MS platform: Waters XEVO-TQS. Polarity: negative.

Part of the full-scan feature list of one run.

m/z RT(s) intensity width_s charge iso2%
282.947 353 7.2e6 8 - -
282.883 353 5.6e6 10 - -
282.819 353 5.5e6 10 - -
283.267 353 5.4e6 8 - -
283.203 353 5.3e6 10 - -
283.395 353 4.8e6 8 - -
283.075 353 4.8e6 14 - -
283.011 353 4.8e6 8 - -
282.691 353 4.5e6 10 - -
283.139 353 4.1e6 10 - -
283.459 353 3.3e6 12 - -
283.523 353 2.8e6 10 - -
126.637 353 2.4e6 55 - -
317.011 353 1.9e6 65 - -
126.701 353 1.7e6 39 - -
228.647 353 1.5e6 45 - -
327.192 353 1.5e6 14 - -
362.727 353 1.3e6 12 - -
318.932 353 1.2e6 14 - -
146.489 355 5.4e6 24 - -
61.443 355 4.3e6 90 - -
136.371 355 2.2e6 10 - -
327.000 355 1.5e6 20 - -
228.519 355 1.2e6 18 - -
146.809 357 8.2e6 39 - -
309.712 357 2.6e6 8 - -
310.032 357 2.4e6 14 - -
213.087 357 2.2e6 43 - -
316.883 357 2.1e6 33 - -
212.767 357 2.1e6 27 - -
127.021 357 1.8e6 33 - -
326.936 357 1.5e6 8 - -
308.879 359 7.8e6 16 - -
146.681 359 7.1e6 82 - -
146.553 359 5.5e6 92 - -
136.051 359 4.4e6 37 - -
310.160 359 3.0e6 14 - -
308.623 359 2.9e6 16 - -
309.584 359 2.8e6 14 - -
316.691 359 2.4e6 45 - -
